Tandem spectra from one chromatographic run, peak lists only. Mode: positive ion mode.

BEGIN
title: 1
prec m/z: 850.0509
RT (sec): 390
164.906  182 / 164.936  148 / 240.941  182 / 299.921  175 / 319.935  182 / 342.938  192
348.974  182 / 359.962  144 / 388.999  185 / 391.930  213 / 411.930  230 / 431.953  137
473.137  165 / 583.978  172 / 655.992  185 / 675.976  501 / 676.940  161 / 807.989  999
808.997  398 / 811.001  158 / 817.374  148 / 850.045  944
END

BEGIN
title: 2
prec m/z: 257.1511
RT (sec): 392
87.044  142 / 103.078  87 / 178.043  142 / 197.127  124 / 197.191  211 / 215.201  97
225.046  61 / 229.040  100 / 233.211  195 / 239.178  113 / 257.149  999
END

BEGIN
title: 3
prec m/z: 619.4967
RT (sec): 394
204.972  52 / 235.095  57 / 245.931  69 / 246.928  44 / 251.136  48 / 252.978  43
274.933  42 / 291.942  41 / 292.923  49 / 321.241  999 / 322.245  430 / 324.040  44
333.942  41 / 338.906  45 / 349.958  40 / 358.251  40 / 394.961  50 / 396.959  51
427.223  50 / 455.993  43 / 539.991  45 / 617.322  42
END

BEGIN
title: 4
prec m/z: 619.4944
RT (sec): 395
199.007  44 / 248.771  53 / 266.093  42 / 290.928  55 / 309.949  46 / 321.178  112
321.240  999 / 322.246  234 / 323.240  47 / 525.200  42 / 540.006  68 / 576.893  52
END

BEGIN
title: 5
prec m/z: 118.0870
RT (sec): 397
117.076  170 / 118.061  340 / 118.086  999
END

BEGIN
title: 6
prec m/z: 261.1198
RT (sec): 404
85.104  204 / 118.088  162 / 200.044  43 / 220.132  211 / 250.042  125 / 261.119  999
END

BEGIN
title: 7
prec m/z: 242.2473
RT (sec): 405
113.057  11 / 116.110  77 / 121.104  49 / 132.101  21 / 137.091  68 / 142.949  55
155.068  65 / 225.126  46 / 242.248  999
END

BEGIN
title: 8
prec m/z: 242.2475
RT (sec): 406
85.099  105 / 141.166  65 / 215.128  79 / 223.047  71 / 242.251  999
END

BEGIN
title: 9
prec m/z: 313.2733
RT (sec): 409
147.084  135 / 157.155  249 / 171.128  128 / 184.135  66 / 249.260  128 / 259.243  77
295.266  154 / 311.243  154 / 311.262  234 / 313.278  999
END

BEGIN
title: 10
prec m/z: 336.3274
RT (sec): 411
81.066  446 / 111.123  469 / 123.119  484 / 135.101  371 / 175.141  567 / 177.165  340
196.162  136 / 206.204  386 / 218.161  106 / 219.216  340 / 233.129  303 / 233.228  378
251.226  272 / 297.792  484 / 301.295  340 / 312.971  166 / 319.296  999 / 319.324  567
320.317  507
END

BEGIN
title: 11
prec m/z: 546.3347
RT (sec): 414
180.880  84 / 251.123  47 / 263.045  482 / 319.112  229 / 320.065  41 / 320.113  181
344.201  61 / 375.055  46 / 375.172  776 / 376.176  194 / 377.179  56 / 393.186  44
431.067  55 / 431.234  217 / 432.258  95 / 441.225  69 / 454.409  50 / 482.142  45
487.294  999 / 488.261  85 / 488.300  155 / 489.299  71
END

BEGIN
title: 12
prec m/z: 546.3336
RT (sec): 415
142.917  75 / 263.047  245 / 264.051  153 / 286.179  68 / 293.118  55 / 319.104  236
320.116  70 / 331.966  52 / 338.287  82 / 348.971  64 / 368.964  60 / 375.176  965
376.157  115 / 377.176  52 / 431.231  325 / 432.238  164 / 487.221  183 / 487.299  999
487.878  71 / 488.253  104 / 488.307  286 / 489.270  56
END

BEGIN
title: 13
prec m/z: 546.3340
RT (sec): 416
111.078  62 / 263.052  401 / 264.036  86 / 279.123  94 / 319.020  72 / 319.109  381
320.110  83 / 375.168  359 / 376.115  61 / 376.178  114 / 377.167  69 / 386.719  80
407.330  65 / 431.226  197 / 432.242  125 / 487.301  999 / 488.183  66 / 488.290  172
489.281  127 / 489.310  68 / 505.326  56 / 546.332  72
END

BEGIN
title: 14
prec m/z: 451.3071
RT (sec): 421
331.192  154 / 335.257  113 / 342.179  107 / 348.151  84 / 375.378  96 / 390.313  67
451.309  999
END

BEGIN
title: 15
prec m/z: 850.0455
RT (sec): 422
227.895  189 / 236.112  151 / 245.934  186 / 246.909  121 / 247.933  154 / 256.966  127
289.061  236 / 297.166  198 / 299.930  133 / 317.947  133 / 318.823  180 / 411.961  154
428.772  163 / 431.988  154 / 543.955  124 / 543.989  142 / 675.989  370 / 787.923  189
793.554  139 / 808.007  999 / 809.019  470 / 850.038  346
END

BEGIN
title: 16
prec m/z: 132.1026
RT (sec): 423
86.095  321 / 132.103  999
END

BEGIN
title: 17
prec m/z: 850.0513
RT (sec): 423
209.942  121 / 228.915  154 / 229.953  109 / 237.972  109 / 246.926  114 / 248.918  91
288.858  109 / 319.933  93 / 322.928  95 / 332.968  107 / 351.179  112 / 374.179  98
374.309  102 / 447.550  91 / 563.971  144 / 675.959  100 / 678.008  100 / 765.950  107
807.901  91 / 808.002  999 / 808.974  186 / 815.266  98
END

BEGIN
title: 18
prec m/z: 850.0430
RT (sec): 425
82.938  144 / 191.117  167 / 227.935  193 / 272.041  216 / 299.939  147 / 320.920  157
344.042  151 / 381.192  144 / 448.272  193 / 451.288  262 / 451.939  239 / 456.946  144
471.978  164 / 503.916  157 / 575.034  216 / 645.103  177 / 675.978  452 / 807.893  180
808.014  999 / 809.010  472 / 809.161  147 / 850.046  550
END

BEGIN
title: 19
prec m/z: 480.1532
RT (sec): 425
223.063  999 / 224.057  407 / 224.977  217 / 225.041  452 / 227.015  199 / 245.139  249
265.016  240 / 266.995  235 / 281.053  203 / 283.023  230 / 286.024  253 / 297.067  244
298.070  289 / 299.053  307 / 355.059  199 / 357.051  163 / 371.076  294 / 371.099  176
373.066  203 / 380.145  172 / 442.024  203 / 446.102  190
END

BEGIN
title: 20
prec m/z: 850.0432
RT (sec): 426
227.932  139 / 245.965  319 / 299.931  118 / 319.932  226 / 337.933  124 / 359.957  204
386.237  164 / 406.926  124 / 409.942  111 / 431.950  241 / 471.112  111 / 471.956  139
521.061  127 / 563.945  121 / 583.958  170 / 675.847  127 / 675.970  161 / 772.587  124
805.520  114 / 807.916  210 / 808.003  999 / 809.010  142
END

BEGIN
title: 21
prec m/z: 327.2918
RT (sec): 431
109.107  185 / 125.132  51 / 186.181  130 / 191.182  91 / 193.160  151 / 207.184  188
285.272  109 / 285.300  160 / 311.246  79 / 327.296  999
END

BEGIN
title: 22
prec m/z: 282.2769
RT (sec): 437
97.104  999 / 107.071  443 / 135.108  304 / 147.093  265 / 167.141  701 / 185.152  443
192.189  437 / 198.189  232 / 241.070  298 / 243.229  576 / 245.155  304 / 245.218  324
246.234  324 / 247.226  701 / 247.258  245 / 248.257  437 / 265.255  496 / 280.267  265
END

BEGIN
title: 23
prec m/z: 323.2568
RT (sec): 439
185.158  122 / 261.194  82 / 267.271  80 / 321.232  171 / 321.382  25 / 323.257  999
END

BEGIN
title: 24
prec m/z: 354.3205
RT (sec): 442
95.016  218 / 97.099  140 / 99.120  182 / 107.961  154 / 139.150  187 / 142.930  174
167.133  227 / 193.163  224 / 195.176  182 / 228.201  160 / 240.228  151 / 265.129  140
296.261  140 / 301.300  187 / 306.006  145 / 313.297  145 / 319.302  176 / 331.317  683
336.327  160 / 337.271  148 / 351.309  140 / 354.323  999
END

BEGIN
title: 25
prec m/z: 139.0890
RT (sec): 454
98.099  115 / 120.047  274 / 121.077  112 / 139.091  999
END

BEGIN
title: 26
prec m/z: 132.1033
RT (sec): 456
86.098  415 / 104.110  129 / 132.103  999
END

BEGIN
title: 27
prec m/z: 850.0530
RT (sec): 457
247.922  71 / 248.921  98 / 256.950  69 / 295.188  74 / 309.970  65 / 313.221  66
319.969  65 / 331.229  78 / 357.077  77 / 360.759  72 / 402.095  65 / 441.973  78
523.919  72 / 528.505  80 / 641.178  65 / 655.976  74 / 807.818  78 / 807.892  127
808.002  999 / 808.931  110 / 809.011  164 / 850.052  416
END

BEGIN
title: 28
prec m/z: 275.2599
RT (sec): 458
229.899  137 / 233.129  999 / 233.783  82 / 234.143  226 / 235.122  207 / 237.847  59
239.123  152 / 251.097  207 / 251.136  168 / 257.254  152 / 257.959  43 / 273.177  195
275.261  144
END

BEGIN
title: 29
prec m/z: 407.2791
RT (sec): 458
123.127  120 / 150.090  131 / 250.130  106 / 250.178  109 / 261.165  115 / 337.064  156
363.233  134 / 402.442  55 / 407.282  999
END

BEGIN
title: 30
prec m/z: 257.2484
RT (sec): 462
89.058  78 / 97.059  45 / 97.099  49 / 103.079  119 / 104.069  73 / 109.097  77
111.115  67 / 117.092  74 / 121.090  59 / 125.090  73 / 173.143  89 / 196.173  40
197.127  49 / 198.870  44 / 201.193  88 / 251.925  44 / 257.251  999
END

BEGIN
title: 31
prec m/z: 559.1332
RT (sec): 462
223.062  100 / 225.065  114 / 267.010  51 / 272.151  45 / 281.047  48 / 299.071  37
333.159  36 / 355.060  59 / 356.078  89 / 357.027  36 / 357.059  48 / 358.078  51
359.064  39 / 371.100  63 / 372.095  54 / 372.120  44 / 373.090  76 / 374.099  95
375.086  42 / 443.248  43 / 502.367  37 / 559.134  999
END

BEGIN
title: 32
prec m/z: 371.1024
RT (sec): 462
230.983  120 / 236.214  117 / 243.019  100 / 250.964  210 / 256.828  117 / 267.006  215
268.977  192 / 273.244  85 / 285.007  744 / 286.017  190 / 299.060  205 / 303.014  145
341.026  85 / 355.066  999 / 355.261  152 / 356.059  185 / 356.085  222 / 357.073  322
END

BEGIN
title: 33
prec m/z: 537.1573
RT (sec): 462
117.906  154 / 223.064  351 / 225.043  177 / 226.034  208 / 228.025  183 / 252.959  140
253.143  197 / 265.021  140 / 266.978  223 / 284.975  191 / 285.013  562 / 285.990  154
287.005  160 / 299.067  554 / 300.061  146 / 301.051  157 / 302.055  140 / 355.021  203
355.074  420 / 371.104  999 / 372.098  417 / 445.104  200
END

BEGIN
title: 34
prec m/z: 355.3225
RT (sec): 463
97.104  922 / 139.062  730 / 207.105  269 / 220.017  640 / 234.112  154 / 304.272  628
312.053  346 / 313.316  179 / 314.028  256 / 314.159  461 / 331.295  705 / 332.289  423
349.319  820 / 350.328  512 / 353.265  999
END

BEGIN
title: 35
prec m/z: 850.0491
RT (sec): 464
227.005  246 / 227.939  206 / 245.918  145 / 246.926  160 / 246.953  135 / 340.956  135
360.003  141 / 374.985  160 / 381.325  157 / 389.971  191 / 434.938  172 / 469.939  157
472.945  184 / 480.988  132 / 523.945  280 / 564.972  123 / 589.083  120 / 590.554  120
675.971  227 / 808.014  999 / 808.994  335 / 809.911  141
END

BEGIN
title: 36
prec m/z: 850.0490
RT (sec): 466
241.948  126 / 282.863  71 / 296.801  94 / 299.931  71 / 305.842  90 / 335.935  86
337.940  128 / 338.802  88 / 414.955  71 / 432.052  94 / 440.967  75 / 531.951  92
574.017  109 / 675.958  183 / 679.430  82 / 788.995  90 / 807.550  75 / 807.900  246
808.003  999 / 808.994  107 / 810.003  195 / 848.039  76
END

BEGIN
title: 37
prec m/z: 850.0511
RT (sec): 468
153.003  140 / 175.988  135 / 193.033  205 / 226.143  122 / 236.967  143 / 284.782  113
298.037  154 / 479.191  103 / 551.693  113 / 621.823  124 / 675.991  154 / 676.997  127
693.991  119 / 715.077  135 / 753.010  124 / 807.843  124 / 807.955  626 / 808.007  999
809.013  289 / 809.997  175 / 814.327  105 / 850.046  599
END

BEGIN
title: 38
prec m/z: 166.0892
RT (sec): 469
119.092  143 / 124.088  252 / 125.063  295 / 139.098  217 / 166.089  999
END

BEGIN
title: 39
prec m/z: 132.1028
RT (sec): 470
86.096  938 / 87.101  55 / 121.964  208 / 132.104  999
END

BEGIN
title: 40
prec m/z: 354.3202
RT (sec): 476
102.938  339 / 125.027  220 / 160.064  190 / 161.097  244 / 185.926  280 / 237.147  309
283.063  309 / 298.986  184 / 313.205  256 / 313.277  113 / 331.299  880 / 335.290  410
352.153  291 / 352.235  196 / 352.776  89 / 354.315  999
END

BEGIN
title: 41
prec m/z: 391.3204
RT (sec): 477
145.087  35 / 188.044  90 / 253.123  117 / 274.112  112 / 277.249  77 / 290.247  94
299.005  102 / 307.021  83 / 369.254  69 / 372.044  110 / 388.775  166 / 389.255  56
391.319  999
END

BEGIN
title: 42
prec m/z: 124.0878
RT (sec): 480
123.093  87 / 123.948  39 / 123.971  150 / 124.088  999
END

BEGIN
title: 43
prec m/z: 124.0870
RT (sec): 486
123.094  145 / 123.963  93 / 124.048  66 / 124.088  999
END

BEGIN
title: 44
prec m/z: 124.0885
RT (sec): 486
124.036  93 / 124.054  121 / 124.086  999
END

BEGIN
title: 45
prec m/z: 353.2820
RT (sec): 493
124.074  191 / 219.098  46 / 230.148  141 / 254.147  271 / 353.283  999
END

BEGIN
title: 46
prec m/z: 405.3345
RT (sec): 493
217.124  131 / 263.091  69 / 305.249  91 / 308.302  76 / 367.082  126 / 390.192  102
395.142  88 / 403.163  105 / 403.218  55 / 405.333  999
END

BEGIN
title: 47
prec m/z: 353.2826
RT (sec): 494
109.097  174 / 226.089  139 / 231.175  130 / 251.115  128 / 309.309  50 / 331.303  100
332.232  154 / 351.141  89 / 351.180  106 / 351.269  76 / 353.283  999
END

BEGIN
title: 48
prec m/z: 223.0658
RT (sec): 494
134.014  52 / 166.988  162 / 184.897  137 / 191.004  88 / 198.865  71 / 200.951  101
200.974  326 / 201.961  125 / 207.032  133 / 209.022  137 / 210.016  103 / 223.065  999
END

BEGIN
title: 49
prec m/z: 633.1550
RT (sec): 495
223.091  108 / 225.072  116 / 266.023  83 / 268.999  80 / 301.071  93 / 302.066  124
303.955  91 / 325.088  85 / 356.043  80 / 357.071  166 / 358.056  82 / 359.065  119
371.077  153 / 371.114  135 / 372.103  98 / 373.097  302 / 374.084  113 / 375.100  83
429.286  80 / 446.063  78 / 447.123  106 / 633.149  999
END

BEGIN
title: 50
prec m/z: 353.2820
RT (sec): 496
97.047  214 / 142.949  207 / 147.083  259 / 161.060  131 / 183.182  159 / 187.147  159
265.191  200 / 265.212  166 / 277.148  197 / 292.262  135 / 293.245  221 / 294.215  159
325.976  107 / 330.897  149 / 331.248  131 / 331.305  588 / 336.257  111 / 351.139  183
351.254  166 / 351.288  235 / 351.318  156 / 353.279  999
END

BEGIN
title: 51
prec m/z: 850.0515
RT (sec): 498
145.086  174 / 170.967  179 / 171.021  101 / 184.963  127 / 247.013  125 / 291.071  125
298.768  105 / 319.939  97 / 343.756  95 / 359.951  99 / 381.288  123 / 391.911  108
412.945  123 / 451.945  116 / 489.396  103 / 640.974  99 / 675.977  121 / 765.959  101
787.028  157 / 807.896  217 / 808.002  999 / 809.021  103
END

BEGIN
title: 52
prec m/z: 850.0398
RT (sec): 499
175.989  162 / 209.069  105 / 312.788  87 / 359.934  102 / 368.097  157 / 368.991  115
443.325  125 / 451.001  122 / 460.003  90 / 461.001  120 / 504.856  100 / 543.926  90
563.965  130 / 566.072  102 / 675.892  190 / 675.997  112 / 723.139  127 / 807.887  205
807.947  222 / 808.004  927 / 809.011  300 / 850.044  999
END

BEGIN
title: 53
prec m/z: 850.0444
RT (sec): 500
175.979  149 / 245.940  119 / 250.904  90 / 255.941  95 / 268.985  124 / 319.941  103
320.909  130 / 353.938  124 / 355.030  162 / 390.972  79 / 419.288  90 / 461.176  101
501.002  90 / 503.988  151 / 511.702  79 / 675.965  232 / 678.890  110 / 693.966  112
807.800  77 / 807.998  999 / 809.003  286 / 850.039  326
END

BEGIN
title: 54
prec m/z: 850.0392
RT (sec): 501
229.921  123 / 245.943  112 / 279.964  166 / 281.852  175 / 313.911  112 / 319.942  128
359.949  123 / 420.725  90 / 451.961  90 / 472.674  114 / 475.661  90 / 543.942  112
553.994  105 / 580.198  110 / 592.022  92 / 615.972  92 / 676.008  220 / 678.462  141
695.983  101 / 807.960  231 / 808.007  999 / 850.049  296
END

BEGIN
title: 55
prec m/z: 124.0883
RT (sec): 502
123.092  77 / 124.052  132 / 124.086  999
END

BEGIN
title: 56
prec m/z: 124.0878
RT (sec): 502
93.071  135 / 124.087  999
END

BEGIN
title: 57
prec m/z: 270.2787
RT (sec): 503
269.095  101 / 270.131  67 / 270.221  71 / 270.283  999
END

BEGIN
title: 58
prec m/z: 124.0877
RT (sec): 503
123.080  143 / 123.116  72 / 123.972  46 / 124.033  56 / 124.087  999
END

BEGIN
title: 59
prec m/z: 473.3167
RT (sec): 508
162.044  58 / 185.986  58 / 191.908  65 / 249.066  454 / 250.074  149 / 302.082  67
305.073  67 / 305.127  406 / 306.141  77 / 306.204  53 / 360.327  50 / 361.080  78
361.195  999 / 362.200  283 / 417.206  46 / 417.255  528 / 418.260  104 / 456.412  66
471.334  89 / 473.324  797
END

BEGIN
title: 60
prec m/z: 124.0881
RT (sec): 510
123.092  54 / 123.114  54 / 123.967  40 / 124.062  120 / 124.086  999
END

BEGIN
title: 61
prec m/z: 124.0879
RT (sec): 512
123.046  26 / 123.081  38 / 123.897  41 / 124.047  24 / 124.088  999
END

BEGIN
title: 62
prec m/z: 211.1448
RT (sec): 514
151.348  63 / 211.146  999
END

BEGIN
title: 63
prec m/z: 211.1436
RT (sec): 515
86.088  144 / 166.097  102 / 183.151  129 / 211.141  999
END

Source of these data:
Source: Staphylococcus capitis
MS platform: maXis
Medium: Tryptic Soy Broth
Setting: healthy human skin isolate
Material: bacterial culture supernatant extract
Extract: methanol
Title: Staphylococcus healthy skin isolates
